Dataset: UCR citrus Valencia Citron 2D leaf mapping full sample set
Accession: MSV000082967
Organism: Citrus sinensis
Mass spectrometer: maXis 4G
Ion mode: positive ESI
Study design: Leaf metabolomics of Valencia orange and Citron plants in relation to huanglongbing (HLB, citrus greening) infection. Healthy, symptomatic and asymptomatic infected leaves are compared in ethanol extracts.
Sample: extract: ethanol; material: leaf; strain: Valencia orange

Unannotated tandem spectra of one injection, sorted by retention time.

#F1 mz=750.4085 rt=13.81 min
135.0748 6
179.0013 6
179.0836 5
191.1449 8
239.9797 5
331.1045 7
333.0678 8
625.4421 7
677.3075 7
693.3455 24
694.3506 10
697.8787 6
709.3779 100
710.3858 43
711.3804 42
712.3895 18
713.3828 6
750.4020 6

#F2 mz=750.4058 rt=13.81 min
148.0500 5
175.1150 6
273.0773 5
331.1499 8
419.0877 5
431.1755 8
511.2634 7
621.3439 6
631.4216 7
693.3549 16
694.3682 8
695.3480 8
709.3815 100
710.3815 62
711.3841 48
712.3851 22
713.3967 5
750.4116 5

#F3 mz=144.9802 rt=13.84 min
121.9639 100
131.9592 20
144.9803 37

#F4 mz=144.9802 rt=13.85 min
121.9642 100
123.9653 5
131.9604 16
144.9792 27

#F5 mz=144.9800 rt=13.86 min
121.9640 100
123.9611 7
131.9585 24
144.9806 36

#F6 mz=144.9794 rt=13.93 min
121.9635 100
123.9613 7
131.9590 24
144.9793 38

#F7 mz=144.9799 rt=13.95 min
121.9637 100
123.9611 6
131.9585 19
144.9795 25

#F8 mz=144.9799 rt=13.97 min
121.9640 100
131.9603 21
144.9791 37

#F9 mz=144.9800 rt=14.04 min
121.9640 100
123.9611 4
131.9595 20
144.9802 43

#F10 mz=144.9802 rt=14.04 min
121.9640 100
123.9618 4
131.9597 20
144.9803 40

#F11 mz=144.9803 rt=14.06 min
121.9637 100
123.9637 7
131.9598 31
144.9801 44

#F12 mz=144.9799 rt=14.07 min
121.9638 100
123.9633 10
131.9594 29
144.9800 35

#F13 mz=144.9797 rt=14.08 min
121.9634 100
123.9623 9
131.9587 27
144.9796 37

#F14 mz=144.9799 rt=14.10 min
121.9641 100
123.9619 7
131.9604 19
144.9799 30

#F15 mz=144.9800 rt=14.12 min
121.9641 100
123.9628 5
131.9588 20
144.9801 27

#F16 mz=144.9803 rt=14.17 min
121.9639 100
123.9627 9
131.9603 21
144.9801 24

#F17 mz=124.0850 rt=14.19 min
82.9338 1
124.0849 100

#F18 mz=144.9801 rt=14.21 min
121.9640 100
123.9620 7
131.9594 19
144.9799 35

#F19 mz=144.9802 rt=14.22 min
121.9638 100
123.9607 9
131.9604 19
144.9800 35

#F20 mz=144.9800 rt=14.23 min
121.9638 100
123.9622 8
131.9589 23
144.9805 37

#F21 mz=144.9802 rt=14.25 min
121.9638 100
131.9602 19
144.9803 29

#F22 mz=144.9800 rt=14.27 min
121.9640 100
123.9620 8
131.9590 20
144.9802 30

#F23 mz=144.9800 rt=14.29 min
121.9639 100
123.9615 5
131.9599 23
144.9796 38

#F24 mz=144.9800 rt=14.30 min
121.9637 100
123.9618 6
131.9602 24
144.9803 37

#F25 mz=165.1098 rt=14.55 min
84.0531 9
95.0596 16
96.9169 5
120.0083 10
124.0847 17
126.0575 10
139.0601 12
148.0801 11
149.0701 8
165.1111 100

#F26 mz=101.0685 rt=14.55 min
100.1065 6
101.0684 100

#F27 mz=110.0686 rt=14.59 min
88.0016 7
99.5102 6
101.3024 3
108.5164 7
110.0678 100

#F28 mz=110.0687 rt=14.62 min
98.5066 6
99.5155 5
106.0120 14
108.5170 14
110.0691 100

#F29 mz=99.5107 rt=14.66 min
75.9187 4
78.9998 7
79.9932 4
86.9389 4
88.0037 75
89.0012 24
93.0021 8
97.0075 100
98.0048 39

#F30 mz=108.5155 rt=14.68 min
77.9945 6
78.9937 8
79.9942 4
85.0057 7
85.0500 6
88.0028 15
95.0104 8
96.0079 6
97.0081 4
98.0112 100
101.9490 8
106.0126 11

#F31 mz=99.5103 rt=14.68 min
78.9973 19
88.0024 95
89.0008 16
97.0071 100
98.0058 21

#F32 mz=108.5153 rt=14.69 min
76.9967 8
82.9250 4
82.9942 14
85.9873 7
86.0016 8
87.0026 100
87.0672 5
88.0020 5
90.9454 6
95.0105 14
96.0076 21
97.0074 24
98.0134 45
98.9409 10
104.0320 13

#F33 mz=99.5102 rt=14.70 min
78.9977 11
87.0025 5
88.0009 25
89.0001 17
89.9993 7
96.0049 6
97.0078 100
97.9855 4
98.0069 8

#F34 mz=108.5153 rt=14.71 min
86.0042 14
87.0016 100
96.0067 62
97.0055 9
97.0260 6
98.0108 18
99.9504 5

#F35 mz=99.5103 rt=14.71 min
83.9937 7
84.9893 5
87.0027 42
88.0015 68
88.0201 13
89.0006 35
90.9461 12
92.9444 10
96.0071 32
97.0080 100
97.9899 13
98.0051 25

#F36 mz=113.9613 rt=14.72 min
81.9917 6
85.9909 3
90.9448 66
90.9988 33
91.9978 20
93.0014 4
99.0041 9
100.0042 11
100.9415 18
101.0059 4
107.9400 3
108.9553 8
113.9620 100

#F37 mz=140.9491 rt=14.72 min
88.9506 7
90.9445 7
98.9650 3
100.9326 3
107.9479 4
113.9594 7
116.9595 4
117.9117 4
117.9603 3
118.9356 6
120.9535 3
122.9695 3
127.9252 4
128.9330 5
128.9580 4
130.9772 4
131.9404 5
140.9501 100

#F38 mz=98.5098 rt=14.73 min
77.9962 18
78.9960 4
80.9926 4
87.0017 100
87.0874 5
88.0061 7
95.0077 5
96.0070 72
97.0067 23

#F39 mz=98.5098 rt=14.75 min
77.9970 10
86.0027 5
87.0019 100
88.0014 13
89.0039 5
90.9462 4
95.0088 5
96.0069 60
97.0058 12

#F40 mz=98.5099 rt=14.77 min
77.9977 11
86.0047 6
87.0022 100
88.0034 8
88.0227 5
96.0074 77
97.0070 16

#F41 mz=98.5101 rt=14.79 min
87.0022 100
88.0011 8
88.0226 4
90.9446 5
96.0062 58
97.0091 22

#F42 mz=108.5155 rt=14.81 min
76.9962 11
77.9956 9
82.9940 7
86.0033 21
87.0025 100
95.0083 20
95.9862 8
96.0077 57
97.0280 13
98.0083 7
99.9446 12
105.0262 7
106.0339 16

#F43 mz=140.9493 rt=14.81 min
88.9481 6
90.9447 18
96.9660 7
98.9727 63
100.9427 5
102.9537 8
115.9421 6
116.9830 11
118.0309 22
118.9332 8
121.9540 6
123.9620 10
128.9530 6
130.9610 7
131.9492 13
131.9702 6
136.0454 7
140.9495 100

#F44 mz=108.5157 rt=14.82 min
77.9990 14
86.0042 13
87.0010 100
87.9987 7
88.0197 4
95.0105 8
96.0070 29
97.0253 22
97.9927 5
98.0074 6
99.0078 5
106.0296 22

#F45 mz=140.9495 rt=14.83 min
84.9567 11
90.9460 4
97.9649 4
98.9742 24
109.0290 4
113.9466 6
113.9628 5
116.9844 14
117.0368 6
118.0337 4
118.9417 4
119.9470 4
122.9504 4
128.9499 7
134.9914 9
136.9527 4
139.0265 7
140.9501 100

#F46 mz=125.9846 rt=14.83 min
84.8993 6
84.9585 100
102.9541 11
103.0240 9
115.9426 5
116.9255 8
117.9559 6

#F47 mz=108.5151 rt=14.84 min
77.9979 14
79.0152 5
86.0039 11
87.0018 100
88.0044 6
96.0084 30
97.0274 11
98.9443 5
105.0129 16
106.0312 13

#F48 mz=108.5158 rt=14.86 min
77.9966 18
82.9946 14
86.0048 15
87.0025 100
88.0209 5
88.9661 4
95.0101 5
96.0081 79
97.0276 21
97.9513 4
98.0142 5
99.9491 5
100.9408 5
104.0124 4
106.0314 15

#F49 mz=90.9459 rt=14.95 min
77.9978 21
78.9972 4
82.9965 5
86.0043 4
87.0025 100
88.0021 8
90.9456 22

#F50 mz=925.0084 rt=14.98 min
247.9303 6
321.9273 8
433.9432 5
453.9486 5
565.9637 11
677.9759 19
789.9899 13
922.0068 100
923.0106 17

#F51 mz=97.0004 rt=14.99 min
77.9978 20
81.9357 7
86.0036 14
87.0027 100
90.9460 7

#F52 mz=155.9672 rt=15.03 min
90.9466 23
100.9436 11
111.9802 11
118.9437 5
121.9458 14
126.9567 11
130.9583 7
131.9712 20
132.9327 7
132.9548 66
142.9507 13
146.9625 24
150.9672 100
154.1404 18
